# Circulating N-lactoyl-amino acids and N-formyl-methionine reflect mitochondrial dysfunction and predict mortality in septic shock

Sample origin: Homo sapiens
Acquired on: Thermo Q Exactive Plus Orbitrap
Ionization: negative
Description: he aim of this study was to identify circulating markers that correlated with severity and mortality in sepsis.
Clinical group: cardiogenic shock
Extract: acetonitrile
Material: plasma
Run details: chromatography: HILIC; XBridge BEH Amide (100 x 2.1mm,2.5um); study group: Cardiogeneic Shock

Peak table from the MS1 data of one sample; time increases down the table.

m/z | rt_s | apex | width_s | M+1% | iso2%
144.057 | 155 | 1.1e5 | 11 | - | -
514.285 | 155 | 1.1e5 | 12 | 47 | -
157.050 | 155 | 1.0e5 | 13 | - | -
70.018 | 155 | 1.0e5 | 11 | - | -
106.059 | 155 | 1.0e5 | 12 | - | -
144.000 | 155 | 9.5e4 | 8 | - | -
122.007 | 155 | 9.3e4 | 13 | - | -
150.002 | 155 | 9.3e4 | 13 | - | -
112.022 | 155 | 9.2e4 | 11 | - | -
100.785 | 155 | 8.6e4 | 12 | - | -
169.087 | 155 | 8.6e4 | 11 | - | -
407.035 | 155 | 8.0e4 | 16 | - | -
158.950 | 155 | 7.9e4 | 12 | - | -
110.007 | 155 | 7.7e4 | 14 | - | -
343.995 | 155 | 7.7e4 | 20 | - | -
136.023 | 155 | 7.6e4 | 10 | - | -
80.262 | 155 | 7.6e4 | 12 | - | -
331.176 | 155 | 7.6e4 | 16 | - | -
98.036 | 155 | 7.4e4 | 31 | - | -
101.008 | 155 | 7.0e4 | 5 | - | -
260.988 | 155 | 6.9e4 | 17 | - | -
123.015 | 155 | 6.7e4 | 12 | - | -
104.038 | 155 | 6.7e4 | 12 | - | -
690.123 | 155 | 6.6e4 | 10 | - | -
181.008 | 155 | 6.5e4 | 10 | - | -
164.017 | 155 | 6.5e4 | 8 | - | -
114.934 | 155 | 6.5e4 | 13 | - | -
397.033 | 155 | 6.4e4 | 10 | - | -
100.988 | 155 | 6.1e4 | 16 | - | -
303.018 | 155 | 5.9e4 | 12 | - | -
937.021 | 155 | 5.9e4 | 13 | 60 | -
496.987 | 155 | 5.8e4 | 11 | - | -
932.033 | 155 | 5.4e4 | 26 | - | -
299.033 | 155 | 5.3e4 | 12 | - | -
161.082 | 155 | 5.3e4 | 12 | - | -
295.062 | 155 | 5.1e4 | 14 | - | -
136.010 | 155 | 5.1e4 | 16 | - | -
126.042 | 155 | 5.1e4 | 10 | - | -
263.036 | 155 | 5.0e4 | 6 | - | -
453.282 | 155 | 4.6e4 | 27 | - | -
187.097 | 155 | 4.3e4 | 20 | - | -
293.046 | 155 | 4.1e4 | 16 | - | -
144.003 | 155 | 4.1e4 | 16 | - | -
96.978 | 155 | 4.0e4 | 7 | - | -
97.030 | 155 | 4.0e4 | 12 | - | -
208.022 | 155 | 3.9e4 | 18 | - | -
135.030 | 155 | 3.9e4 | 16 | - | -
365.005 | 155 | 3.4e4 | 11 | - | -
135.020 | 155 | 3.2e4 | 56 | - | -
249.056 | 155 | 3.2e4 | 7 | - | -
426.959 | 155 | 3.1e4 | 11 | - | -
497.275 | 155 | 3.1e4 | 13 | - | -
126.020 | 155 | 3.0e4 | 55 | - | -
75.009 | 156 | 5.0e5 | 10 | - | -
232.028 | 156 | 4.8e5 | 11 | 13 | -
202.108 | 156 | 4.0e5 | 11 | 7 | -
218.030 | 156 | 3.2e5 | 18 | - | -
295.111 | 156 | 2.3e5 | 10 | 27 | -
446.291 | 156 | 1.8e5 | 11 | 31 | -
427.179 | 156 | 1.6e5 | 10 | 26 | -
252.011 | 156 | 1.5e5 | 13 | - | -
471.242 | 156 | 1.5e5 | 8 | 24 | -
507.223 | 156 | 1.2e5 | 17 | - | -
179.028 | 156 | 1.1e5 | 12 | - | -
275.104 | 156 | 1.1e5 | 19 | - | -
210.009 | 156 | 1.0e5 | 7 | - | -
128.005 | 156 | 9.9e4 | 10 | - | -
234.059 | 156 | 9.5e4 | 8 | - | -
902.336 | 156 | 9.4e4 | 10 | - | -
265.108 | 156 | 9.3e4 | 11 | - | -
97.012 | 156 | 9.0e4 | 12 | - | -
99.003 | 156 | 8.8e4 | 13 | - | -
158.046 | 156 | 8.5e4 | 16 | - | -
189.113 | 156 | 7.4e4 | 17 | - | -
222.034 | 156 | 7.2e4 | 10 | - | -
180.012 | 156 | 6.9e4 | 12 | - | -
211.018 | 156 | 6.7e4 | 11 | - | -
195.114 | 156 | 6.4e4 | 11 | - | -
102.020 | 156 | 6.3e4 | 12 | - | -
114.056 | 156 | 6.2e4 | 12 | - | -
631.070 | 156 | 5.9e4 | 10 | - | -
179.035 | 156 | 5.9e4 | 12 | - | -
115.944 | 156 | 5.8e4 | 13 | - | -
196.994 | 156 | 5.8e4 | 13 | - | -
319.140 | 156 | 5.6e4 | 10 | - | -
181.051 | 156 | 5.6e4 | 11 | - | -
431.208 | 156 | 5.4e4 | 19 | - | -
499.089 | 156 | 5.3e4 | 10 | - | -
499.291 | 156 | 5.1e4 | 16 | - | -
325.184 | 156 | 4.9e4 | 10 | - | -
203.083 | 156 | 4.6e4 | 13 | - | -
128.008 | 156 | 4.4e4 | 14 | - | -
250.040 | 156 | 4.3e4 | 11 | - | -
70.024 | 156 | 4.3e4 | 17 | - | -
187.061 | 156 | 4.1e4 | 26 | - | -
190.051 | 156 | 3.9e4 | 8 | - | -
554.945 | 156 | 3.1e4 | 29 | - | -
73.017 | 156 | 3.0e4 | 45 | - | -
127.999 | 157 | 2.3e5 | 18 | - | -
200.986 | 157 | 1.4e5 | 12 | - | -
